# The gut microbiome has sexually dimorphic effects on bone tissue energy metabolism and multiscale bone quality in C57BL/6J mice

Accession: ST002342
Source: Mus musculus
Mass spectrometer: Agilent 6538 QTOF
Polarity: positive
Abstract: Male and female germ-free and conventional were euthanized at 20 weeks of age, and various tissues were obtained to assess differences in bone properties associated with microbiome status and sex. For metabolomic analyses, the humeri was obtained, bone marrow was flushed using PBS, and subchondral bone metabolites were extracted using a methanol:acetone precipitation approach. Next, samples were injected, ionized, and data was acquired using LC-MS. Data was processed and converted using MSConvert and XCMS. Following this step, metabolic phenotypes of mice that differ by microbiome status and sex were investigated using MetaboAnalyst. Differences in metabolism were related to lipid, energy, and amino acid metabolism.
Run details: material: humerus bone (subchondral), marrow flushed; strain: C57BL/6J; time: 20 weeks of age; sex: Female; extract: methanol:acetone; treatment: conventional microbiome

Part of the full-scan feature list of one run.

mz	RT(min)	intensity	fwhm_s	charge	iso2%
136.045	4.13	2.2e4	12	-	-
481.940	4.13	1.1e4	10	-	-
673.330	4.16	3.0e5	10	1	15
657.363	4.16	1.9e5	10	1	7
340.176	4.16	4.3e4	10	2	-
390.912	4.18	1.1e4	27	-	-
192.010	4.20	1.2e4	18	-	-
640.354	4.20	1.1e4	11	2	-
106.108	4.25	1.5e4	15	-	-
638.367	4.27	2.0e4	10	2	-
646.352	4.27	1.2e4	11	2	-
630.378	4.27	1.1e4	10	2	-
201.928	4.29	4.8e4	38	-	-
132.099	4.31	3.0e4	15	-	-
701.385	4.38	8.7e4	10	1	9
400.939	4.38	1.0e4	23	-	-
717.363	4.41	1.5e5	11	1	15
362.189	4.41	6.7e4	10	1	-
362.685	4.41	2.5e4	8	2	-
370.175	4.41	1.6e4	10	2	-
660.380	4.47	1.5e4	11	2	-
305.957	4.47	1.1e4	26	-	-
321.928	4.50	1.3e4	19	-	-
668.367	4.50	1.3e4	10	2	-
103.952	4.54	7.3e4	57	-	-
150.123	4.54	1.7e4	69	-	-
830.495	4.56	1.0e4	12	-	-
105.951	4.59	3.6e4	60	-	-
242.922	4.59	1.5e4	14	-	-
226.948	4.59	1.1e4	14	-	-
786.494	4.61	1.4e4	10	1	-
392.186	4.63	3.9e4	10	2	-
384.203	4.63	3.6e4	10	2	-
745.408	4.63	3.0e4	10	1	-
761.388	4.66	8.8e4	8	1	16
400.174	4.66	1.7e4	10	-	-
461.255	4.66	1.2e4	5	-	-
102.127	4.68	4.5e5	29	1	-
176.062	4.68	3.6e4	10	-	-
192.034	4.68	2.7e4	11	-	-
104.239	4.68	1.9e4	10	-	-
188.065	4.68	1.9e4	11	-	-
176.039	4.68	1.8e4	11	-	-
208.012	4.68	1.8e4	8	-	-
328.009	4.68	1.1e4	11	-	-
132.075	4.70	1.0e5	11	1	-
132.099	4.70	4.7e4	11	-	-
192.010	4.70	2.6e4	11	-	-
210.048	4.70	1.9e4	10	-	-
107.045	4.70	1.5e4	8	-	-
207.987	4.70	1.2e4	7	-	-
120.078	4.72	3.1e5	8	1	-
103.053	4.72	5.7e4	8	1	-
162.109	4.72	2.6e4	11	-	-
776.548	4.72	2.1e4	8	1	-
166.083	4.72	2.0e4	8	-	-
226.022	4.72	1.9e4	8	-	-
162.123	4.72	1.7e4	41	-	-
774.534	4.72	1.5e4	20	-	-
104.300	4.72	1.4e4	8	-	-
241.996	4.72	1.3e4	10	-	-
162.047	4.72	1.0e4	7	-	-
136.074	4.75	5.5e4	7	-	-
748.516	4.75	3.0e4	8	1	-
752.547	4.75	2.7e4	10	-	-
123.042	4.75	2.5e4	8	-	-
165.050	4.75	2.2e4	7	-	-
242.012	4.75	1.7e4	7	-	-
226.037	4.75	1.6e4	7	-	-
770.503	4.75	1.3e4	20	-	-
119.048	4.75	1.1e4	7	-	-
724.516	4.77	2.8e4	10	1	21
750.535	4.77	1.5e4	12	1	-
746.501	4.77	1.4e4	20	-	-
788.505	4.77	1.0e4	23	1	-
792.543	4.79	9.0e4	8	1	21
814.527	4.79	3.4e4	22	1	25
790.527	4.79	2.7e4	20	1	-
830.505	4.79	2.5e4	11	1	29
176.159	4.79	2.3e4	10	-	-
768.544	4.81	4.5e4	10	1	-
764.510	4.81	3.0e4	8	1	-
802.472	4.81	1.1e4	7	-	-
806.497	4.84	1.5e4	12	1	-
122.923	4.86	3.6e4	10	-	-
112.895	4.86	2.3e4	11	-	-
274.870	4.86	1.6e4	7	-	-
258.896	4.86	1.3e4	8	-	-
114.891	4.86	1.1e4	30	-	-
702.536	4.86	1.1e4	18	-	-
348.007	4.86	1.1e4	7	-	-
805.411	4.88	4.9e4	10	1	17
422.189	4.88	3.9e4	8	2	-
414.202	4.88	3.0e4	8	-	-
766.531	4.88	1.6e4	16	1	-
406.214	4.88	1.1e4	5	-	-
167.152	4.91	3.2e4	37	-	-
744.545	4.91	2.3e4	12	1	-
746.558	4.91	1.3e4	19	1	-
782.500	4.91	1.2e4	7	-	-
169.168	4.91	1.1e4	45	-	-
104.104	4.93	3.0e6	7	1	-
102.088	4.93	1.7e5	10	1	-
207.987	4.93	4.1e4	8	-	-
176.062	4.93	3.1e4	8	-	-
141.134	4.93	1.4e4	8	-	-
718.528	4.93	1.2e4	10	-	-
160.132	4.93	1.2e4	7	-	-
188.065	4.95	6.4e4	10	-	-
139.121	4.95	4.1e4	8	-	-
146.056	4.95	1.5e4	7	-	-
162.109	4.97	1.7e5	11	1	-
192.010	4.97	8.0e4	10	-	-
345.061	4.97	2.5e4	7	-	-
200.064	4.97	2.1e4	7	-	-
121.102	4.97	1.7e4	7	-	-
267.107	4.97	1.5e4	5	-	-
118.063	4.97	1.4e4	11	-	-
103.036	4.97	1.2e4	11	-	-
176.039	5.00	5.4e4	11	-	-
120.143	5.00	2.1e4	10	-	-
329.087	5.00	1.8e4	8	-	-
184.089	5.00	1.4e4	5	-	-
323.077	5.00	1.3e4	5	-	-
154.056	5.02	1.4e5	8	-	-
170.028	5.02	1.2e5	10	-	-
136.045	5.02	1.2e5	8	-	-
192.121	5.02	1.2e5	8	-	-
114.065	5.02	4.6e4	11	-	-
332.198	5.02	2.9e4	7	-	-
307.108	5.02	2.9e4	7	-	-
231.164	5.02	1.2e4	12	-	-
132.075	5.04	1.6e6	10	1	-
120.078	5.04	8.4e5	10	1	-
103.053	5.04	1.5e5	11	-	-
208.112	5.04	1.0e5	7	1	-
166.083	5.04	4.7e4	11	-	-
285.124	5.04	4.2e4	7	-	-
107.045	5.04	3.7e4	11	-	-
118.082	5.04	3.3e4	10	-	-
282.113	5.04	3.2e4	7	-	-
182.080	5.04	2.8e4	10	-	-
115.048	5.04	1.1e4	10	-	-
136.074	5.06	2.2e5	11	-	-
203.135	5.06	2.0e5	7	1	-
123.042	5.06	1.0e5	11	1	-
165.050	5.06	8.8e4	11	-	-
119.048	5.06	5.2e4	11	-	-
150.076	5.06	4.2e4	7	-	-
147.041	5.06	3.0e4	11	-	-
104.055	5.06	2.6e4	11	-	-
241.152	5.06	2.5e4	14	-	-
131.046	5.06	2.2e4	10	-	-
105.043	5.06	1.7e4	10	-	-
387.277	5.06	1.6e4	8	-	-
144.062	5.06	1.5e4	8	-	-
121.063	5.06	1.3e4	10	-	-
190.102	5.06	1.1e4	7	-	-
222.128	5.06	1.0e4	8	-	-
148.038	5.09	6.3e4	10	-	-
310.169	5.09	3.6e4	7	-	-
133.028	5.09	2.9e4	10	-	-
176.159	5.09	2.4e4	10	-	-
213.119	5.09	1.4e4	10	-	-
310.218	5.09	1.3e4	7	-	-
291.151	5.09	1.2e4	8	-	-
204.093	5.11	2.2e4	8	-	-
233.146	5.11	1.1e4	10	-	-
229.149	5.13	2.2e5	14	-	-
100.109	5.13	1.3e5	12	1	-
230.155	5.13	2.9e4	14	-	-
436.209	5.13	2.8e4	10	2	-
833.464	5.13	2.2e4	10	1	-
130.048	5.13	1.9e4	10	-	-
849.434	5.13	1.9e4	8	1	-
214.003	5.13	1.9e4	11	-	-
485.351	5.13	1.9e4	8	-	-
174.143	5.13	1.4e4	8	-	-
192.155	5.13	1.0e4	14	-	-
521.331	5.13	1.0e4	5	-	-
365.293	5.15	8.3e4	10	1	-
102.053	5.15	5.4e4	12	-	-
428.227	5.15	3.7e4	8	2	-
173.199	5.15	1.3e4	7	-	-
128.140	5.15	1.3e4	11	-	-
229.976	5.15	1.2e4	10	-	-
836.530	5.18	3.7e4	18	1	-
288.068	5.18	3.2e4	15	-	-
270.060	5.18	1.4e4	15	-	-
120.063	5.18	1.2e4	11	-	-
168.030	5.18	1.0e4	15	-	-
357.209	5.20	6.2e4	10	1	-
164.028	5.20	2.3e4	10	-	-
310.052	5.20	1.9e4	19	-	-
812.533	5.20	1.8e4	22	1	-
332.034	5.20	1.7e4	19	-	-
126.019	5.20	1.6e4	19	-	-
274.185	5.20	1.5e4	8	-	-
288.197	5.20	1.4e4	11	-	-
273.178	5.20	1.1e4	8	-	-
169.983	5.20	1.1e4	26	-	-
122.068	5.22	2.7e4	11	-	-
348.007	5.22	2.0e4	18	-	-
124.086	5.25	1.2e6	99	1	-
138.101	5.25	8.8e4	105	1	-
530.279	5.25	1.1e4	11	-	-
137.106	5.25	1.1e4	170	-	-
152.115	5.27	1.2e4	98	-	-
381.243	5.29	1.5e4	14	-	-
788.534	5.29	1.1e4	23	1	-
116.069	5.31	2.6e5	16	1	-
160.031	5.31	4.2e4	12	-	-
176.007	5.31	1.1e4	12	-	-
343.287	5.31	1.1e4	15	-	-
138.052	5.34	3.3e4	12	-	-
296.044	5.34	1.7e4	15	-	-
365.273	5.34	1.4e4	12	-	-
397.250	5.36	2.6e4	12	-	-
790.547	5.36	1.5e4	27	1	-
450.237	5.38	4.8e4	8	2	-
877.485	5.38	1.9e4	8	1	-
299.121	5.38	1.7e4	15	-	-
458.228	5.38	1.6e4	8	2	-
158.114	5.40	1.0e5	16	1	-
357.241	5.40	2.2e4	11	1	-
207.010	5.40	1.5e4	16	-	-
144.099	5.43	1.3e5	19	1	-
191.038	5.43	3.6e4	18	-	-
166.079	5.43	1.3e4	16	-	-
124.963	5.43	1.2e4	41	-	-
156.039	5.45	5.9e4	20	-	-
283.160	5.45	2.4e4	14	1	-
100.956	5.45	2.1e4	16	-	-
120.101	5.45	1.6e4	11	-	-
297.176	5.45	1.4e4	12	-	-
140.066	5.47	1.7e5	20	1	-
257.141	5.47	1.4e5	19	1	-
130.048	5.50	4.7e4	15	-	-
133.928	5.52	2.3e4	38	-	-
135.923	5.54	1.2e4	35	-	-
466.326	5.56	4.9e4	11	1	-
464.308	5.56	4.1e4	11	1	-
460.277	5.59	1.5e4	11	1	-
462.294	5.59	1.1e4	10	-	-
438.289	5.61	1.2e5	10	1	-
472.255	5.61	4.2e4	10	2	-
100.953	5.61	1.5e4	11	-	-
385.267	5.61	1.2e4	12	-	-
530.319	5.61	1.1e4	11	1	-
480.239	5.61	1.1e4	8	-	-
118.082	5.65	1.5e6	23	1	1
526.290	5.65	2.8e5	10	1	12
502.284	5.65	6.8e4	11	1	-
548.272	5.65	4.1e4	11	1	-
570.247	5.65	1.2e4	10	-	-
480.300	5.70	4.9e4	11	1	-
524.265	5.70	1.3e4	15	-	-
482.322	5.72	1.7e5	12	1	6
454.290	5.72	7.1e4	11	1	4
478.290	5.72	3.1e4	12	-	-
504.297	5.72	3.0e4	11	1	-
476.269	5.77	1.2e4	11	-	-
192.097	5.84	6.5e4	15	1	-
627.526	5.86	4.4e4	12	1	20
494.264	5.86	3.4e4	8	2	-
909.534	5.86	2.8e4	11	1	-
887.555	5.86	1.6e4	12	1	21
878.557	5.88	3.4e4	8	1	-
220.064	5.90	1.2e4	12	-	-
440.308	5.90	1.2e4	7	-	-
854.560	5.93	4.0e4	8	1	-
790.566	5.95	3.8e4	8	1	-
834.589	5.97	5.6e5	8	1	21
832.571	5.97	1.8e5	8	1	-
856.574	5.97	5.8e4	7	1	28
852.540	5.97	2.4e4	8	1	-
810.591	5.99	3.6e5	7	1	21
830.555	5.99	2.6e5	8	1	-
818.591	5.99	2.7e4	10	1	-
820.602	5.99	2.4e4	8	1	-
820.573	5.99	2.3e4	7	1	-
766.569	5.99	1.4e4	12	-	-
806.556	6.02	1.6e6	8	1	24
828.542	6.02	1.5e5	7	1	-
804.542	6.02	9.8e4	8	1	-
792.582	6.02	5.2e4	7	1	-
796.611	6.02	4.7e4	8	1	23
838.623	6.02	2.4e4	10	1	-
844.516	6.02	2.2e4	8	1	-
886.502	6.02	1.5e4	7	1	46
782.559	6.04	6.3e5	8	1	-
794.600	6.04	5.6e4	10	1	-
814.616	6.04	2.2e4	8	-	-
768.583	6.06	1.0e5	8	1	-
778.526	6.06	1.9e4	8	-	-
786.592	6.09	4.6e5	7	1	-
788.602	6.09	2.5e5	7	1	15
784.574	6.09	2.2e5	10	1	-
516.277	6.09	4.4e4	8	-	-
770.599	6.09	3.8e4	5	-	-
524.265	6.09	1.1e4	5	-	-
506.353	6.09	1.0e4	11	-	-
780.546	6.11	7.4e4	10	1	-
772.609	6.11	5.3e4	8	1	-
774.621	6.11	2.7e4	7	-	-
798.536	6.11	1.7e4	5	-	-
760.572	6.13	1.1e6	7	1	-
758.560	6.13	7.1e5	7	1	-
754.523	6.13	1.8e4	7	-	-
746.596	6.15	2.4e5	7	1	-
732.542	6.15	1.4e5	8	1	-
744.582	6.15	1.1e5	8	1	-
718.565	6.15	3.0e4	8	1	-
730.529	6.15	1.9e4	7	-	-
734.557	6.18	1.8e6	7	1	11
756.540	6.18	1.9e5	8	1	-
748.612	6.18	9.6e4	5	1	-
478.320	6.18	4.1e4	16	1	-
812.543	6.18	1.4e4	7	-	-
394.745	6.18	1.2e4	8	-	-
720.580	6.20	4.8e5	7	1	10
742.562	6.20	4.1e4	8	1	-
772.522	6.20	2.6e4	10	-	-
814.497	6.20	1.8e4	7	-	-
706.534	6.22	1.5e5	7	1	10
692.552	6.22	2.6e4	5	-	-
728.509	6.22	1.8e4	5	-	-
538.293	6.31	2.8e4	8	2	-
427.292	6.31	2.7e4	7	1	-
853.574	6.34	2.4e4	7	1	44
526.306	6.34	1.4e4	20	1	-
186.105	6.47	3.0e4	8	-	-
230.092	6.47	3.0e4	8	-	-
127.028	6.47	2.4e4	10	-	-
560.300	6.52	2.7e4	7	2	-
813.673	6.56	3.9e5	8	1	-
815.688	6.56	2.1e5	10	1	12
835.654	6.56	5.3e4	8	1	-
435.302	6.56	3.0e4	11	2	-
398.332	6.56	2.7e4	10	-	-
399.346	6.56	2.2e4	10	2	-
436.304	6.56	1.6e4	8	1	-
398.839	6.56	1.5e4	10	-	-
811.661	6.59	2.2e5	7	1	-
801.674	6.59	3.3e4	8	1	-
434.301	6.59	3.3e4	8	2	-
833.645	6.59	3.1e4	8	1	-
837.676	6.59	2.6e4	12	1	31
433.294	6.59	1.6e4	7	2	-
809.641	6.61	2.8e4	8	1	-
344.158	6.61	2.3e4	10	-	-
385.328	6.61	2.1e4	7	2	-
124.963	6.61	1.9e4	168	-	-
785.646	6.61	1.6e4	7	1	-
787.655	6.63	1.4e5	7	1	17
705.582	6.63	7.4e4	5	1	11
759.633	6.63	5.6e4	7	1	15
731.601	6.68	1.6e5	7	1	13
753.577	6.68	2.7e4	7	1	-
357.294	6.68	1.7e4	7	-	-
358.136	6.68	1.5e4	11	-	-
453.838	6.68	1.1e4	8	-	-
343.281	6.70	6.0e4	7	2	-
184.070	6.70	5.8e4	14	-	-
264.262	6.70	2.7e4	14	-	-
242.126	6.70	2.0e4	10	-	-
286.117	6.70	2.0e4	10	-	-
701.551	6.70	1.0e4	7	-	-
703.569	6.72	6.9e5	7	1	-
725.546	6.72	1.1e5	7	1	14
370.241	6.72	2.8e4	8	2	-
379.243	6.72	2.8e4	7	-	-
203.145	6.72	2.5e4	26	-	-
380.246	6.72	2.3e4	7	2	-
582.319	6.72	2.2e4	5	2	-
105.951	6.72	1.6e4	166	-	-
399.756	6.72	1.2e4	5	-	-
371.239	6.72	1.1e4	5	-	-
278.074	6.74	1.0e4	22	-	-
719.563	6.77	2.2e4	7	-	-
131.927	6.79	2.8e4	117	-	-
100.956	6.81	3.6e4	110	-	-
480.338	6.88	3.4e4	5	-	-
568.330	6.93	1.1e6	5	1	-
570.346	6.93	9.8e4	8	1	14
303.643	6.93	2.1e4	7	-	-
311.628	6.93	2.1e4	5	1	-
240.095	6.93	1.8e4	12	-	-
302.626	6.93	1.5e4	5	-	-
622.249	6.93	1.2e4	7	-	-
544.330	6.95	2.3e5	7	1	-
590.311	6.95	1.9e5	10	1	14
546.344	6.95	1.4e5	7	1	-
566.317	6.95	5.2e4	7	1	-
604.326	6.95	1.9e4	7	2	-
524.361	6.97	4.2e5	8	1	6
522.348	6.97	2.3e5	7	1	-
281.658	6.97	1.4e4	7	-	-
510.352	6.99	1.5e4	5	-	-
280.649	6.99	1.0e4	7	-	-
